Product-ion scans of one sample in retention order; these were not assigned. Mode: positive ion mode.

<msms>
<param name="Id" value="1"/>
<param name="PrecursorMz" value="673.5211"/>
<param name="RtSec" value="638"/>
<productMz>673.531 671.545 671.403 670.503 498.383 497.385 425.331 338.245 337.233 308.293 266.180 265.176 245.224 209.152 194.119 193.120 178.093 177.089</productMz>
<y>15 9 7 13 11 20 17 12 95 18 12 84 8 13 9 50 16 100</y>
</msms>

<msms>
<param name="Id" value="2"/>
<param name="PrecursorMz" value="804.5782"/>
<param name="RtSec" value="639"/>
<productMz>802.587 802.527 801.571 800.481 745.479 744.461 743.463 677.556 521.392 505.371 442.252 429.282 334.312 277.094 274.225 216.164 215.167 213.164</productMz>
<y>65 100 20 22 26 21 51 20 21 25 28 22 20 20 31 36 99 19</y>
</msms>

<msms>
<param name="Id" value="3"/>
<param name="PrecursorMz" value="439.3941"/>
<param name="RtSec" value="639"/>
<productMz>439.397 437.389 436.390 388.398 379.311 366.177 360.237 337.278 336.271 325.278 289.175 270.276 233.215 232.184 227.160 217.163 204.156 175.135</productMz>
<y>98 88 100 20 10 10 58 13 11 13 10 11 13 11 14 16 10 10</y>
</msms>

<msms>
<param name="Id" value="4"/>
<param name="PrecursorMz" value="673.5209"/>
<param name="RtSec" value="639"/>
<productMz>673.520 671.501 670.503 653.622 652.617 614.517 575.504 497.375 425.316 362.339 353.263 338.236 337.233 309.292 308.289 265.176 193.122 177.089</productMz>
<y>36 21 17 22 17 28 14 34 26 13 13 21 77 18 24 48 53 100</y>
</msms>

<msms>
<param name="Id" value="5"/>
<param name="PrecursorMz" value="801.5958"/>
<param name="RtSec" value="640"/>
<productMz>799.637 799.574 797.552 743.450 679.476 632.416 617.394 597.475 545.354 484.910 362.354 349.259 302.222 273.203 264.187 233.175 233.141 215.160</productMz>
<y>40 42 27 70 26 27 30 40 33 34 36 38 26 37 28 100 26 36</y>
</msms>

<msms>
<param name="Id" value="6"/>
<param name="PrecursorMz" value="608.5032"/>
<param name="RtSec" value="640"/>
<productMz>594.369 495.262 467.246 453.225 395.392 362.350 349.291 337.275 334.303 327.312 327.081 326.302 311.314 310.309 308.297 255.212 174.136 173.131</productMz>
<y>11 15 10 19 16 15 9 10 18 15 18 100 18 84 94 26 16 38</y>
</msms>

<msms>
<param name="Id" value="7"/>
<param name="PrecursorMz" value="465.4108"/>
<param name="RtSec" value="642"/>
<productMz>465.407 463.398 462.391 445.374 415.429 413.406 404.246 345.352 323.235 316.301 302.274 261.266 260.250 219.218 201.136 190.176 169.988 167.996</productMz>
<y>100 88 23 10 13 11 14 12 12 11 12 14 10 17 11 13 22 13</y>
</msms>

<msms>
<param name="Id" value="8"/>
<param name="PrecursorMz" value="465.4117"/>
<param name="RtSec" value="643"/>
<productMz>465.414 463.396 446.398 432.248 381.337 336.244 330.159 305.313 289.287 281.054 257.203 255.211 238.170 211.156 191.180 177.163 169.996 167.991</productMz>
<y>100 60 9 8 9 7 7 9 17 10 9 10 9 12 10 13 18 19</y>
</msms>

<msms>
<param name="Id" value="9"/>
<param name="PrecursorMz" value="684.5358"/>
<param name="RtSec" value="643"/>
<productMz>684.536 682.502 682.407 679.992 649.423 430.306 405.124 385.335 384.328 382.311 374.387 260.242 259.245 247.136 245.152 228.147 193.209 191.178</productMz>
<y>100 3 3 3 3 4 4 4 17 9 3 3 11 3 3 3 3 3</y>
</msms>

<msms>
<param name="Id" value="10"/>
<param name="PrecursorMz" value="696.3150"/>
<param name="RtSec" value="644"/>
<productMz>692.561 597.483 530.331 529.329 364.354 363.346 362.341 334.305 332.964 306.278 282.247 281.253 280.263</productMz>
<y>3 2 8 30 3 31 100 3 5 3 3 4 5</y>
</msms>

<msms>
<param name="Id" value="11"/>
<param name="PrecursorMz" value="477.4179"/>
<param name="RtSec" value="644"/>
<productMz>477.422 475.470 475.395 475.302 419.175 348.169 296.203 247.241 241.161 231.956 223.141 219.208 219.127 214.169 212.200 202.041 192.183 181.116</productMz>
<y>100 15 55 12 10 7 13 8 7 7 8 17 10 7 9 9 7 8</y>
</msms>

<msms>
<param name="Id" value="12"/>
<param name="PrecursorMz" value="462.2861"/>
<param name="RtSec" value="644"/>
<productMz>460.489 460.433 460.252 459.368 446.397 413.427 375.398 313.291 299.064 296.250 278.240 259.214 256.150 224.173 221.222 191.175 183.191 167.993</productMz>
<y>50 60 30 30 29 42 31 34 36 37 28 30 46 41 33 71 28 100</y>
</msms>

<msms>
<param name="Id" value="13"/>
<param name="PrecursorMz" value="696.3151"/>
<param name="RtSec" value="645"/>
<productMz>572.377 531.329 530.376 530.337 529.327 417.193 364.347 363.344 362.342 340.274 332.959 281.284 280.275 263.235 245.225 236.195 221.193 175.155</productMz>
<y>5 6 11 22 29 7 11 21 100 7 5 5 11 6 6 5 7 9</y>
</msms>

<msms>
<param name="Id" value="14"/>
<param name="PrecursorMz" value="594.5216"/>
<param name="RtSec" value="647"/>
<productMz>546.437 526.499 525.485 524.488 396.418 376.322 329.017 315.141 311.315 310.310 286.250 285.295 284.295 267.251 267.215 257.194 215.142 207.117</productMz>
<y>14 18 44 83 13 17 17 14 28 21 15 23 100 16 16 14 13 16</y>
</msms>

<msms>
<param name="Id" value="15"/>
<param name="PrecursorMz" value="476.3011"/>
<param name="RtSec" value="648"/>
<productMz>474.379 473.369 429.293 427.461 391.336 379.299 311.231 309.183 308.305 289.297 273.226 231.215 229.205 225.148 217.190 189.167 168.996 167.992</productMz>
<y>20 17 12 13 12 11 11 14 15 18 12 11 12 11 10 17 23 100</y>
</msms>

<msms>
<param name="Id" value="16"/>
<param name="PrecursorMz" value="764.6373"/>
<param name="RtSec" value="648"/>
<productMz>764.631 762.625 761.594 760.609 622.480 503.420 502.407 500.401 499.386 498.378 484.398 482.378 481.363 356.064 355.077 308.268 307.263 236.146</productMz>
<y>92 100 19 21 15 17 26 62 13 56 13 21 13 12 19 14 39 14</y>
</msms>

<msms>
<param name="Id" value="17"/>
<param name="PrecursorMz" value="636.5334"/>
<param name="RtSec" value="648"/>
<productMz>634.550 574.532 514.360 473.263 396.417 391.186 378.323 360.343 360.317 355.343 354.341 336.324 303.105 302.157 255.213 199.155 174.136 173.132</productMz>
<y>15 9 10 12 16 12 14 12 19 15 100 24 12 12 18 12 17 55</y>
</msms>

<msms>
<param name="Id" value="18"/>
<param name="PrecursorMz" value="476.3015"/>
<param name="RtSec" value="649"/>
<productMz>474.506 474.384 473.372 448.379 425.410 373.156 369.201 357.357 315.295 281.183 275.230 273.265 255.179 232.211 213.164 180.096 168.997 167.993</productMz>
<y>11 32 15 10 16 11 11 10 9 9 10 10 10 9 10 10 12 100</y>
</msms>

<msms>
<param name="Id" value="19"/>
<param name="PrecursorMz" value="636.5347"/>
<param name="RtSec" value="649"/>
<productMz>634.511 473.268 422.199 391.185 365.356 364.354 363.347 362.349 355.337 354.338 337.330 336.326 255.205 228.125 225.104 216.074 185.134 173.131</productMz>
<y>11 30 11 13 14 23 13 12 11 100 16 33 19 12 15 9 16 33</y>
</msms>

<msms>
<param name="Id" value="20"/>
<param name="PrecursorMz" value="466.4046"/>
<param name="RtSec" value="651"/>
<productMz>464.410 463.407 453.286 422.431 396.420 365.175 347.362 305.322 303.311 302.299 268.204 245.193 245.137 243.174 221.225 183.076 181.092 177.171</productMz>
<y>100 65 21 32 25 18 21 18 21 21 23 38 18 24 32 31 27 31</y>
</msms>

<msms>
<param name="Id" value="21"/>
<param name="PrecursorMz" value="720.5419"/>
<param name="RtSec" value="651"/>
<productMz>720.540 718.554 717.572 659.522 609.413 608.418 577.508 548.397 497.288 496.289 452.293 437.275 436.270 390.260 308.293 307.264 278.129 234.146</productMz>
<y>100 9 19 7 26 50 7 16 9 27 7 6 12 6 7 29 5 6</y>
</msms>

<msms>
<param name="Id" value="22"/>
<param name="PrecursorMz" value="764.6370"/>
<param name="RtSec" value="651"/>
<productMz>764.638 762.622 762.519 761.610 760.587 719.473 622.487 621.479 599.497 503.412 502.410 501.398 500.392 499.387 498.377 484.401 300.060 236.150</productMz>
<y>100 85 8 9 7 6 6 10 12 11 39 5 29 11 33 6 5 22</y>
</msms>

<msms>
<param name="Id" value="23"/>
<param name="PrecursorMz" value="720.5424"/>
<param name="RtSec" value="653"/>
<productMz>720.541 718.570 718.517 717.543 660.528 610.420 609.419 608.414 564.428 548.410 530.381 496.291 460.366 452.299 436.267 324.145 307.257 278.137</productMz>
<y>100 4 4 6 4 5 16 49 4 8 4 14 5 7 11 6 7 8</y>
</msms>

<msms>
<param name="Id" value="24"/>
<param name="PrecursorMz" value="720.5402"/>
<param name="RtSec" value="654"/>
<productMz>720.540 718.554 717.585 717.519 609.418 608.411 599.493 577.528 564.422 549.393 497.294 496.295 438.221 436.272 418.310 324.143 307.264 278.143</productMz>
<y>100 27 11 8 23 81 7 7 9 11 9 25 7 11 9 9 9 8</y>
</msms>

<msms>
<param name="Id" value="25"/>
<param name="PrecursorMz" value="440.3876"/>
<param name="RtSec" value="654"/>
<productMz>440.389 438.405 438.368 437.372 404.217 330.274 329.302 329.264 329.183 328.261 273.257 265.157 257.177 246.187 216.127</productMz>
<y>31 3 3 2 2 4 3 17 3 100 2 4 2 6 4</y>
</msms>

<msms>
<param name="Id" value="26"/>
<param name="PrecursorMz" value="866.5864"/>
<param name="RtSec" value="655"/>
<productMz>866.590 864.615 863.646 810.590 627.269 586.234 585.226 519.358 486.350 400.206 380.170 362.157 360.145 307.261 305.248 265.060 244.211 193.100</productMz>
<y>32 18 18 19 17 19 22 26 21 19 61 100 40 85 47 17 20 38</y>
</msms>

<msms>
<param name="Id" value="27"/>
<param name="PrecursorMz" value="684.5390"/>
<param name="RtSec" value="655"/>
<productMz>684.541 682.569 682.505 682.404 681.508 670.404 669.414 591.359 565.340 543.263 453.223 386.340 384.325 308.291 240.060 239.056 221.045 195.067</productMz>
<y>23 14 28 16 51 26 47 16 12 16 15 12 25 19 11 100 24 14</y>
</msms>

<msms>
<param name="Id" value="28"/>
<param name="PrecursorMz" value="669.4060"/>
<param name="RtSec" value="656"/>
<productMz>669.412 667.536 666.504 591.352 565.344 557.285 543.271 501.476 453.227 440.198 439.206 431.146 353.094 334.124 327.084 309.299 308.293 245.105</productMz>
<y>28 22 16 22 30 14 26 15 26 18 29 33 30 16 16 32 100 14</y>
</msms>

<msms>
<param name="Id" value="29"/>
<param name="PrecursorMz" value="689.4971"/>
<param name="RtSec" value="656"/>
<productMz>689.496 687.562 670.414 669.409 592.355 591.360 577.367 566.342 565.344 558.271 557.283 544.261 543.260 465.226 453.208 439.206 330.283 327.080</productMz>
<y>100 14 29 36 10 9 27 13 12 8 10 10 14 15 10 15 8 8</y>
</msms>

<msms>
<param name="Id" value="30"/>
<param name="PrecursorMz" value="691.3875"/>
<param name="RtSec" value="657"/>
<productMz>691.383 689.495 688.552 671.427 631.511 579.380 578.366 577.370 567.343 466.261 362.356 345.139 330.276 280.271 273.215 232.105 196.175 191.142</productMz>
<y>100 58 8 3 3 4 10 21 6 3 3 3 8 5 3 3 3 5</y>
</msms>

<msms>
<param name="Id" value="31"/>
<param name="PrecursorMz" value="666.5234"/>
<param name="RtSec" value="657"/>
<productMz>666.523 610.493 591.356 566.347 565.338 543.266 501.285 439.198 431.140 380.348 365.360 364.362 353.102 344.263 309.280 308.297 221.043 211.148</productMz>
<y>100 37 61 28 80 30 39 58 41 35 50 53 32 61 39 82 30 33</y>
</msms>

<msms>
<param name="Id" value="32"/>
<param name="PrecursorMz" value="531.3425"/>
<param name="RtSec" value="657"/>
<productMz>529.456 529.413 528.446 501.610 434.232 433.240 432.372 432.240 413.335 406.251 405.246 404.240 388.353 376.350 365.358 310.339 247.236 169.992</productMz>
<y>8 12 7 8 11 18 7 100 7 8 20 73 9 8 7 8 7 8</y>
</msms>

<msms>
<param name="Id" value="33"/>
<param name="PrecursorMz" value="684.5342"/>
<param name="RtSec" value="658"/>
<productMz>684.536 682.505 681.506 670.397 669.409 591.357 566.350 565.344 479.232 465.229 385.329 384.326 308.293 259.240 241.070 239.055 223.059 221.042</productMz>
<y>27 26 31 16 47 43 15 44 24 19 42 100 15 64 75 54 15 30</y>
</msms>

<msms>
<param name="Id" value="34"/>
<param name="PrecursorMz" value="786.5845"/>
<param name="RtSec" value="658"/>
<productMz>786.585 784.565 784.118 783.606 783.568 699.559 698.534 674.460 672.457 519.416 442.306 396.174 343.202 335.750 313.270 275.119 227.134 184.072</productMz>
<y>100 23 3 5 5 3 4 7 5 3 4 3 9 4 3 5 3 9</y>
</msms>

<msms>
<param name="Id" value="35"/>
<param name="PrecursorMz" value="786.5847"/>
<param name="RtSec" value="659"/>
<productMz>786.583 784.570 784.515 783.568 674.459 672.431 670.401 543.240 421.253 413.248 409.217 404.094 344.209 343.207 290.142 279.086 218.156 184.075</productMz>
<y>100 24 11 9 4 9 6 3 5 4 3 4 6 7 6 6 5 11</y>
</msms>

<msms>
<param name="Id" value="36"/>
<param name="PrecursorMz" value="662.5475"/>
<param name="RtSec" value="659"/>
<productMz>660.268 659.462 566.481 538.868 381.372 380.355 366.369 365.366 364.358 363.339 362.340 344.209 309.284 280.266 259.243 255.211 174.133 173.134</productMz>
<y>11 18 12 13 12 100 11 20 98 21 79 18 22 12 15 28 14 70</y>
</msms>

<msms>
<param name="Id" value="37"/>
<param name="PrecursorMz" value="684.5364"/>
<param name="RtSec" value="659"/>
<productMz>684.528 670.401 669.405 613.475 591.364 565.342 386.334 385.328 384.327 308.293 260.244 259.240 257.227 241.071 239.053 221.044 197.078 195.065</productMz>
<y>18 7 15 14 11 9 11 24 100 14 7 46 11 34 14 25 7 19</y>
</msms>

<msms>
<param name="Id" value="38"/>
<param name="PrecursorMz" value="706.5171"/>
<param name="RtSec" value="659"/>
<productMz>706.518 704.499 703.502 645.515 424.315 407.314 406.310 380.346 363.345 362.335 345.081 336.240 334.312 330.275 309.275 280.264 259.167 202.160</productMz>
<y>100 8 9 3 5 4 5 3 4 8 3 3 6 9 4 5 3 3</y>
</msms>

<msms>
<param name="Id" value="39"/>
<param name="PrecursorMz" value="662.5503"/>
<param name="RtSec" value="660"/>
<productMz>660.473 659.589 381.352 380.348 365.360 364.358 363.352 362.341 310.279 309.277 294.277 267.173 266.253 265.155 257.259 255.215 185.132 173.132</productMz>
<y>8 11 15 78 19 100 15 62 10 12 8 8 7 9 7 14 10 26</y>
</msms>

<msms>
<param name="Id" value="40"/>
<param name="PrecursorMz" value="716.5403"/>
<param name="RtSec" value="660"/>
<productMz>716.539 714.583 714.544 698.661 697.653 696.659 678.639 660.627 657.544 301.291 300.286 296.293 283.282 282.281 271.111 264.266 215.046 191.146</productMz>
<y>55 32 32 22 28 69 53 26 21 21 25 21 35 100 37 25 38 23</y>
</msms>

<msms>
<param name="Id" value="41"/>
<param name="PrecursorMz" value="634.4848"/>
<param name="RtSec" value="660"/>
<productMz>632.532 632.483 631.550 577.406 497.285 467.219 410.255 364.355 362.342 318.243 317.244 308.301 307.264 285.220 271.204 259.241 258.232 257.225</productMz>
<y>20 18 16 8 11 7 7 8 16 14 24 8 8 19 11 11 28 100</y>
</msms>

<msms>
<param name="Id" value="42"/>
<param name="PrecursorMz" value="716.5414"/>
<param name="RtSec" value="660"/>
<productMz>716.534 714.584 714.527 713.569 697.656 696.650 678.657 661.623 575.511 362.338 355.077 300.299 296.297 282.281 271.110 264.269 215.046 191.144</productMz>
<y>49 32 30 28 38 57 23 23 24 23 23 31 26 65 100 22 64 45</y>
</msms>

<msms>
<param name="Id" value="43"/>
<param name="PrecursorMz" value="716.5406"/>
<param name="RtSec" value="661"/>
<productMz>716.538 714.528 713.563 713.526 679.650 678.619 647.497 327.101 309.092 300.286 296.295 282.280 271.107 265.256 264.262 215.047 193.104 191.141</productMz>
<y>100 32 39 30 28 35 27 25 53 39 40 67 93 26 28 97 38 85</y>
</msms>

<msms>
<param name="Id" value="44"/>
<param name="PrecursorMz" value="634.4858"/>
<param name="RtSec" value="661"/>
<productMz>632.555 632.501 631.472 571.524 412.160 362.335 352.318 334.308 332.291 317.248 305.188 285.219 279.065 259.242 258.231 257.227 257.174 194.015</productMz>
<y>44 100 20 17 15 19 15 17 35 64 14 15 19 38 16 44 15 16</y>
</msms>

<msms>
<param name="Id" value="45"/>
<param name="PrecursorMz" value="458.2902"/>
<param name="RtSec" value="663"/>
<productMz>458.291 456.458 456.411 456.354 379.375 375.341 366.014 360.253 360.139 348.149 346.170 290.253 249.257 248.057 209.022 208.026 179.179 167.994</productMz>
<y>54 21 13 10 8 12 8 7 7 14 94 8 8 18 10 31 7 100</y>
</msms>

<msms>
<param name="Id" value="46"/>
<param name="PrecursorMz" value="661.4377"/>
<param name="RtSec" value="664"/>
<productMz>661.434 659.589 606.377 605.372 550.310 549.312 493.246 437.189 379.068 365.358 364.358 363.340 362.341 344.970 343.209 271.978 265.158 227.020</productMz>
<y>36 6 18 52 24 100 44 9 8 8 18 13 38 7 11 6 11 7</y>
</msms>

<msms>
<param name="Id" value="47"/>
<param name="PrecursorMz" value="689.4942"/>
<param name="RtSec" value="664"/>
<productMz>689.492 687.646 687.585 686.472 579.399 578.374 577.373 467.335 385.308 384.322 308.293 259.105 242.074 241.067 240.149 223.065 210.126 195.090</productMz>
<y>100 4 7 4 8 9 17 4 3 5 7 4 6 10 4 5 3 3</y>
</msms>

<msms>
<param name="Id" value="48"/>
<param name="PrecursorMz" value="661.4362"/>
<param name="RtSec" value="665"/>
<productMz>661.433 659.524 606.376 605.372 550.318 549.314 493.251 364.354 363.340 362.341 356.974 344.205 343.203 312.075 279.232 274.108 265.158 255.224</productMz>
<y>42 19 41 77 24 100 25 52 23 82 11 15 34 12 10 10 29 12</y>
</msms>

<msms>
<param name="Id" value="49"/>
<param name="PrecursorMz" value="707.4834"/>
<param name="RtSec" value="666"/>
<productMz>705.537 705.401 704.573 704.514 641.505 640.498 639.495 597.349 474.392 364.346 363.341 362.336 355.074 337.272 331.282 309.281 308.285 223.062</productMz>
<y>19 100 7 5 9 26 62 4 8 4 8 13 6 4 4 4 8 4</y>
</msms>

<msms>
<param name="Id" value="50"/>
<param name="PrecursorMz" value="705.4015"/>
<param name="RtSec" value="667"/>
<productMz>705.403 703.542 685.424 645.528 640.531 640.492 639.494 434.290 406.307 400.315 384.326 362.338 355.083 330.272 322.162 299.059 286.145 191.146</productMz>
<y>100 5 6 5 5 12 41 11 5 4 5 11 4 18 10 4 10 6</y>
</msms>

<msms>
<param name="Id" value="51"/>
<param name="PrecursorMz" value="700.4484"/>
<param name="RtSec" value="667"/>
<productMz>697.445 685.423 684.423 683.423 639.496 606.388 605.369 579.357 558.286 557.282 453.217 434.289 384.329 355.067 350.159 327.075 286.145 276.161</productMz>
<y>11 19 49 100 30 11 18 24 16 45 11 14 23 20 10 14 10 10</y>
</msms>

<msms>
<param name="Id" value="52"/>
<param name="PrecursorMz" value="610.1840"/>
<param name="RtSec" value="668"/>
<productMz>418.994 415.035 400.984 357.066 356.071 355.069 311.312 310.310 300.060 299.063 286.007 285.008 281.049 268.976 267.001 240.099 239.095 221.082</productMz>
<y>19 14 11 18 30 100 10 55 14 46 11 55 11 9 19 11 34 9</y>
</msms>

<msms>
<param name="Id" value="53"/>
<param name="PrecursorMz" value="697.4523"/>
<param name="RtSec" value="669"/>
<productMz>694.505 684.419 683.423 641.493 640.495 639.497 605.370 580.360 579.362 575.500 558.288 557.282 480.241 479.232 453.219 289.225 284.271 283.263</productMz>
<y>14 30 100 12 57 62 48 25 43 14 22 58 13 29 39 15 12 45</y>
</msms>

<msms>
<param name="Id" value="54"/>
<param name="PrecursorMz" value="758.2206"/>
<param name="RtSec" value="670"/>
<productMz>474.997 430.087 429.086 417.033 416.036 415.035 360.026 359.029 355.071 341.016 301.060 300.063 299.061 282.050 281.051 239.094 225.041 184.074</productMz>
<y>14 14 19 22 27 54 25 83 38 26 25 30 100 15 42 30 27 22</y>
</msms>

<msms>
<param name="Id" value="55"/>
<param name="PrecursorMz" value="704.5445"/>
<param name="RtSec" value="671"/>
<productMz>704.551 702.538 701.530 685.423 684.431 639.495 606.374 580.361 462.283 435.287 434.289 362.343 350.162 332.290 330.275 322.165 304.152 286.146</productMz>
<y>56 66 98 28 76 59 21 41 51 26 80 26 80 25 37 96 80 100</y>
</msms>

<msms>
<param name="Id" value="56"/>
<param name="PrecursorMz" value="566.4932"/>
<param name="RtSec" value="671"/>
<productMz>564.542 531.504 527.417 503.525 436.450 419.435 362.336 296.304 286.218 282.284 268.266 265.161 257.188 241.197 232.079 231.074 176.015 175.013</productMz>
<y>17 18 19 19 17 18 16 17 27 53 19 30 17 16 33 63 19 100</y>
</msms>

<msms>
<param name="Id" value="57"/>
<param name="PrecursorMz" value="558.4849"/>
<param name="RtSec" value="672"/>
<productMz>558.490 556.415 555.496 555.416 555.368 501.417 497.423 401.276 396.404 333.295 332.292 331.282 304.260 281.308 276.227 229.018 223.067 215.173</productMz>
<y>69 32 13 13 16 17 13 18 17 16 40 14 19 17 100 12 15 14</y>
</msms>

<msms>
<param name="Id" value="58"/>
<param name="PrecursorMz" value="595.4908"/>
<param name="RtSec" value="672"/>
<productMz>595.491 593.484 592.460 552.441 550.455 513.427 513.368 461.444 429.343 426.301 391.359 376.318 326.314 292.240 292.175 275.196 261.219 208.215</productMz>
<y>100 9 3 2 3 3 6 3 2 2 4 4 3 3 3 4 6 3</y>
</msms>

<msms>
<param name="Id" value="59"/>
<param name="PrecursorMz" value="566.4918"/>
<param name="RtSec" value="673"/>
<productMz>566.484 564.507 564.467 564.416 563.494 563.440 550.530 525.443 401.302 386.185 334.308 327.343 249.090 232.083 231.079 210.185 176.020 175.016</productMz>
<y>12 13 10 10 37 10 9 12 8 7 11 8 9 8 100 7 9 51</y>
</msms>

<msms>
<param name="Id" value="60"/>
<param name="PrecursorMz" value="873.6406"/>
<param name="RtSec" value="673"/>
<productMz>873.644 621.503 620.457 598.263 597.276 595.236 461.276 357.162 344.970 343.206 340.940 309.285 309.259 308.274 290.872 266.913 213.013 181.048</productMz>
<y>100 4 4 3 6 3 8 3 4 3 11 4 3 4 6 28 3 4</y>
</msms>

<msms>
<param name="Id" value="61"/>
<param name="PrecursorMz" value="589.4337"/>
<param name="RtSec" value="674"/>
<productMz>589.435 587.447 585.531 570.337 519.461 459.420 450.289 449.281 358.305 283.264 273.254 255.221 253.190 223.188 217.134 191.077 177.135 167.995</productMz>
<y>81 30 9 8 7 8 12 37 9 100 7 8 8 8 7 10 12 10</y>
</msms>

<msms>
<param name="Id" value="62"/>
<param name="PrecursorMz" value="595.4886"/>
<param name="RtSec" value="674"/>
<productMz>595.490 593.504 592.516 592.477 415.268 387.290 377.322 376.328 376.128 364.361 358.315 288.272 281.170 233.051 215.054 202.092 197.118 170.994</productMz>
<y>100 14 12 9 10 7 17 31 8 9 7 8 7 11 7 7 9 10</y>
</msms>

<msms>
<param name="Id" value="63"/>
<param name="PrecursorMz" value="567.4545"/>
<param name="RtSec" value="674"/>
<productMz>565.518 564.498 525.445 488.448 486.453 397.316 334.313 265.158 249.098 238.083 233.080 232.079 231.170 231.077 177.014 176.023 175.104 175.016</productMz>
<y>29 8 14 8 9 9 10 16 17 8 8 11 8 100 7 12 10 69</y>
</msms>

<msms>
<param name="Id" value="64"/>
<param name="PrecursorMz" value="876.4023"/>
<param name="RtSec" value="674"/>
<productMz>874.639 874.570 873.641 781.514 745.468 560.254 509.134 503.375 411.341 366.199 340.932 319.270 266.911 255.067 251.122 213.019 181.044 170.972</productMz>
<y>47 7 100 7 6 7 7 8 6 7 17 7 27 10 7 7 14 14</y>
</msms>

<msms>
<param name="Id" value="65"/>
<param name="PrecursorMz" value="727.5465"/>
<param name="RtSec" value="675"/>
<productMz>727.544 725.601 725.554 724.621 724.526 708.582 583.465 562.183 558.313 474.371 369.218 363.339 362.336 310.280 309.265 267.207 205.128 182.155</productMz>
<y>100 7 13 6 6 6 7 6 8 7 8 13 42 9 9 6 6 7</y>
</msms>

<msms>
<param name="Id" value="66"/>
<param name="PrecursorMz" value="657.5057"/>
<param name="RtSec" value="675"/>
<productMz>657.510 655.546 654.448 541.440 489.214 488.286 473.392 472.391 463.375 377.287 377.250 364.361 343.203 317.193 305.104 285.257 283.265 196.009</productMz>
<y>100 46 5 5 6 4 7 6 4 4 7 6 8 5 6 5 5 4</y>
</msms>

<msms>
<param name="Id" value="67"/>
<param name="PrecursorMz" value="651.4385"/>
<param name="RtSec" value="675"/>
<productMz>651.437 649.554 649.423 648.555 556.435 509.280 391.324 362.351 309.299 308.297 306.191 284.175 283.261 283.169 271.978 239.180 220.180 195.119</productMz>
<y>100 5 5 5 4 5 5 4 5 11 5 5 40 16 5 5 4 6</y>
</msms>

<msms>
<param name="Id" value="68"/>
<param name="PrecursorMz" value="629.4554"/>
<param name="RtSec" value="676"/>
<productMz>629.453 627.573 627.495 613.473 612.453 611.449 589.438 555.384 527.395 518.342 499.320 471.324 461.276 443.254 359.020 332.291 270.210 223.147</productMz>
<y>100 3 15 4 3 12 3 10 7 3 5 3 4 5 3 7 3 4</y>
</msms>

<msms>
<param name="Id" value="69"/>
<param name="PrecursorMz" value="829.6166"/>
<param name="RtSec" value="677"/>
<productMz>829.616 827.574 827.531 827.441 827.069 826.444 801.995 698.415 649.414 639.517 625.250 337.095 329.246 308.268 307.265 307.107 261.122 205.152</productMz>
<y>100 3 4 10 3 4 3 3 4 3 3 4 3 5 7 4 4 3</y>
</msms>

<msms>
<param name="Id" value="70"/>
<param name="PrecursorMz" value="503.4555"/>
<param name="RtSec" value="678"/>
<productMz>501.405 500.307 484.317 458.430 443.434 383.267 374.380 316.210 291.219 289.283 253.191 224.148 223.175 223.146 217.201 214.170 196.208 167.994</productMz>
<y>15 5 6 5 5 7 5 6 7 7 11 29 8 100 7 6 9 6</y>
</msms>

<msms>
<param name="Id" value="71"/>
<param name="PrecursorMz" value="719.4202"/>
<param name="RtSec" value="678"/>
<productMz>719.422 717.578 717.543 717.408 716.567 715.575 698.432 663.494 651.426 594.377 574.490 551.324 495.264 460.318 459.318 380.242 309.277 192.102</productMz>
<y>100 8 7 5 12 4 5 4 5 9 4 7 4 5 10 4 24 4</y>
</msms>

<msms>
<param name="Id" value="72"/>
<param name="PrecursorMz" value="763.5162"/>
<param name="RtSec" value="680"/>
<productMz>761.628 760.601 686.580 673.530 664.365 664.313 635.350 621.485 608.385 607.388 599.506 503.412 502.419 501.383 500.399 498.385 484.406 236.148</productMz>
<y>42 31 19 49 22 24 29 46 35 35 21 26 36 26 71 100 34 29</y>
</msms>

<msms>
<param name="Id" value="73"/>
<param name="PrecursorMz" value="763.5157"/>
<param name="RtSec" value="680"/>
<productMz>761.606 760.621 760.589 759.585 698.312 680.424 664.321 647.174 621.479 610.414 608.395 502.412 498.370 484.394 390.215 281.246 236.146 184.070</productMz>
<y>59 100 79 45 30 39 36 35 40 35 42 50 78 39 31 56 69 46</y>
</msms>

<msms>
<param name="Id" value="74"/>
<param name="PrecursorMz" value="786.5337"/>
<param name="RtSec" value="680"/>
<productMz>784.512 697.550 664.450 663.457 609.397 608.397 607.387 552.336 551.325 502.328 496.266 495.264 439.207 344.211 343.209 307.262 185.076 184.073</productMz>
<y>12 5 9 34 7 20 61 27 63 5 11 39 5 13 7 8 7 100</y>
</msms>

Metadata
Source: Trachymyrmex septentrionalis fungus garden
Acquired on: maXis
Run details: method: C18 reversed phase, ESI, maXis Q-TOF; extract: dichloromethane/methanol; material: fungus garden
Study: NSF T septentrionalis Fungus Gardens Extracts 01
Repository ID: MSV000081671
